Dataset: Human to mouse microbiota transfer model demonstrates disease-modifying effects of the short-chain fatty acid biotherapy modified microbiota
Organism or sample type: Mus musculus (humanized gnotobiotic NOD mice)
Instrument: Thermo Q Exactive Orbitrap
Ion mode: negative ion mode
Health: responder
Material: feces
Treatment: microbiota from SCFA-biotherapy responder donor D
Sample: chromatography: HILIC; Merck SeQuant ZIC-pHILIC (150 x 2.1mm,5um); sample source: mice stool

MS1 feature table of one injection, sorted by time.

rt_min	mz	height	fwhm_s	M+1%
11.53	267.0475	4.0e5	14	-
11.53	150.5643	2.9e5	44	-
11.53	143.0588	2.9e5	18	-
11.54	202.0358	1.4e6	15	-
11.54	172.0616	1.1e6	18	-
11.54	199.0249	4.2e5	19	-
11.54	236.0235	3.1e5	15	-
11.54	239.0681	2.8e5	16	-
11.54	342.1493	2.7e5	16	-
11.56	125.9948	5.6e5	13	-
11.56	146.9661	2.6e5	13	-
11.57	197.0456	1.3e6	17	-
11.57	223.0461	3.3e5	16	-
11.57	146.9733	3.0e5	14	-
11.59	191.0197	2.7e5	25	-
11.60	225.0646	1.5e6	18	-
11.60	171.0411	1.1e6	21	-
11.60	121.0294	5.0e5	21	-
11.60	170.0572	4.3e5	15	-
11.60	296.1001	2.6e5	16	-
11.62	216.1136	2.1e6	17	-
11.62	293.1146	1.9e6	19	-
11.62	343.1626	1.3e6	16	17
11.62	126.9872	1.2e6	13	-
11.62	129.0193	6.7e5	20	-
11.62	303.1195	5.0e5	71	-
11.62	198.0885	4.4e5	19	-
11.62	313.1028	4.2e5	27	-
11.62	238.0954	4.1e5	16	-
11.62	265.0566	3.6e5	15	-
11.62	258.1097	3.3e5	42	-
11.62	365.1457	2.8e5	12	-
11.62	126.9955	2.8e5	13	-
11.63	346.0808	1.2e6	13	-
11.63	264.0607	7.6e5	47	-
11.63	129.0614	4.0e5	17	-
11.63	445.1142	3.5e5	16	-
11.63	202.1197	3.5e5	16	-
11.63	138.0674	2.8e5	15	-
11.63	286.0420	2.7e5	24	-
11.65	128.0352	2.0e6	21	-
11.65	281.1127	1.1e6	46	-
11.65	256.1667	5.1e5	14	-
11.65	577.3274	3.9e5	15	-
11.66	215.0563	2.4e6	17	10
11.66	253.0355	2.0e6	16	16
11.66	205.0718	9.7e5	49	-
11.66	301.0509	4.3e5	16	-
11.66	460.2045	3.4e5	53	-
11.66	533.1295	3.1e5	23	-
11.66	160.0979	3.0e5	14	-
11.66	421.1803	2.8e5	17	-
11.68	187.1088	1.0e6	18	-
11.68	147.0299	9.7e5	16	-
11.68	249.1093	3.5e5	12	-
11.68	100.0403	3.0e5	18	-
11.68	456.1728	2.8e5	23	-
11.70	256.0593	7.5e5	18	-
11.70	167.0350	3.6e5	21	-
11.70	287.1372	3.4e5	19	-
11.70	364.1222	2.6e5	24	-
11.71	172.9913	9.2e5	19	-
11.71	212.0317	4.4e5	16	-
11.71	474.2212	3.0e5	66	-
11.71	376.1141	2.7e5	20	-
11.73	293.0881	4.0e5	17	-
11.73	391.1257	3.5e5	21	-
11.74	511.1776	3.5e5	25	-
11.74	259.0391	3.0e5	17	-
11.74	415.1737	2.7e5	10	-
11.76	220.0825	6.5e5	45	-
11.76	217.0357	5.4e5	23	-
11.79	307.0856	2.1e6	20	-
11.79	347.1458	1.6e6	16	-
11.79	267.0725	1.1e6	17	-
11.79	173.0696	2.9e5	15	-
11.79	325.1156	2.7e5	27	-
11.80	133.0506	5.6e5	25	-
11.80	213.0240	3.4e5	13	-
11.82	153.0392	1.4e6	18	15
11.82	243.0814	5.8e5	50	-
11.82	274.1412	3.4e5	19	-
11.82	480.1761	3.3e5	20	-
11.82	374.1757	3.1e5	38	-
11.82	355.1985	2.9e5	27	-
11.82	213.0007	2.8e5	17	-
11.83	87.0087	3.1e5	79	-
11.83	334.1092	3.0e5	21	-
11.83	348.1488	2.7e5	19	-
11.85	221.0234	8.0e5	36	-
11.85	173.0079	7.4e5	15	-
11.85	344.0805	3.7e5	12	-
11.85	324.1192	3.2e5	49	-
11.86	225.0992	1.8e6	17	12
11.86	247.0819	4.5e5	23	-
11.86	429.1032	3.3e5	45	-
11.86	240.0875	3.1e5	40	-
11.86	339.1924	3.1e5	16	-
11.86	304.0531	2.8e5	14	-
11.88	273.1092	9.9e5	24	-
11.88	329.1474	6.6e5	37	-
11.88	277.0387	2.7e5	18	-
11.89	346.1619	1.2e6	71	-
11.89	318.0830	5.3e5	25	-
11.89	347.1122	4.4e5	22	-
11.89	178.0438	3.0e5	21	-
11.89	193.0906	2.8e5	40	-
11.91	218.0669	2.1e6	17	-
11.91	251.0774	1.1e6	55	-
11.91	395.1548	5.1e5	25	-
11.91	326.0604	3.1e5	18	-
11.91	181.0637	2.6e5	8	-
11.92	220.0395	1.3e6	16	-
11.92	135.0451	3.0e5	19	-
11.94	373.1730	2.1e6	68	-
11.94	332.1466	8.2e5	69	-
11.94	226.0390	3.7e5	16	-
11.94	172.5774	3.1e5	22	-
11.94	354.1296	3.1e5	29	-
11.96	317.0815	5.7e5	15	-
11.96	146.0822	2.9e5	21	-
11.96	473.2251	2.8e5	76	-
11.97	311.1367	5.4e5	14	-
11.97	431.0823	5.0e5	27	-
11.97	119.0502	4.5e5	16	-
11.97	232.0285	3.0e5	21	-
11.97	552.2044	2.7e5	21	-
11.99	243.0257	1.3e6	15	17
11.99	312.0699	8.8e5	18	-
11.99	284.0431	7.9e5	18	-
11.99	186.0835	4.8e5	38	-
11.99	242.0124	3.7e5	16	-
11.99	414.2465	3.4e5	16	-
11.99	444.2458	3.0e5	16	-
12.00	209.0666	1.1e6	39	-
12.00	173.0568	7.2e5	24	-
12.00	300.1034	5.2e5	24	-
12.00	290.1223	3.6e5	23	-
12.00	363.1088	3.3e5	14	-
12.00	364.1147	2.7e5	18	-
12.02	308.9969	5.9e5	16	-
12.02	374.0702	3.3e5	18	-
12.02	330.9788	2.9e5	16	-
12.02	194.0808	2.9e5	33	-
12.03	305.0213	4.8e5	14	-
12.03	137.0497	3.7e5	15	-
12.03	181.0789	3.7e5	13	-
12.03	176.0353	3.6e5	18	-
12.03	137.0794	3.0e5	15	-
12.05	240.0543	5.2e5	14	-
12.05	181.0339	4.8e5	16	-
12.08	286.1887	8.3e5	23	-
12.08	359.2298	6.7e5	18	-
12.08	348.1230	3.0e5	23	-
12.08	178.0510	2.8e5	16	-
12.08	211.0835	2.7e5	17	-
12.08	337.0957	2.6e5	23	-
12.09	234.0381	3.1e5	25	-
12.09	298.1048	3.1e5	37	-
12.09	277.0734	3.1e5	21	-
12.09	395.1201	2.9e5	8	-
12.11	243.1244	6.2e5	52	-
12.11	415.1808	3.8e5	22	-
12.11	161.0090	3.6e5	14	-
12.11	185.0567	3.3e5	24	-
12.11	644.2838	2.9e5	16	-
12.12	162.0309	1.5e6	22	-
12.12	205.0538	3.8e5	15	-
12.14	258.1823	1.6e6	24	15
12.14	244.0462	1.1e6	15	-
12.14	132.0302	6.3e5	17	-
12.14	186.0766	5.4e5	15	-
12.14	328.1155	5.0e5	38	-
12.14	131.0349	4.9e5	36	-
12.14	314.0997	4.4e5	20	-
12.15	255.1350	1.3e6	15	-
12.15	282.1211	5.5e5	22	-
12.15	285.0609	2.7e5	60	-
12.17	203.0673	1.1e6	24	-
12.17	203.0925	1.0e6	20	-
12.17	204.0297	6.5e5	38	-
12.17	399.1520	5.5e5	57	-
12.17	206.0669	4.7e5	26	-
12.17	179.0394	3.3e5	16	-
12.17	316.1151	3.0e5	27	-
12.18	688.3138	3.4e5	21	-
12.18	179.0827	3.3e5	15	-
12.18	370.1351	3.2e5	30	-
12.18	199.0166	2.7e5	15	-
12.20	309.0220	2.6e6	29	-
12.20	308.1010	9.4e5	17	-
12.20	442.1935	3.8e5	25	-
12.20	239.1035	3.8e5	42	-
12.20	400.1477	3.2e5	24	-
12.21	237.0880	2.2e6	24	-
12.21	246.1091	1.3e6	32	-
12.21	258.0981	6.3e5	32	-
12.21	304.1038	4.7e5	30	-
12.21	386.1312	4.5e5	19	-
12.21	317.0992	3.7e5	37	-
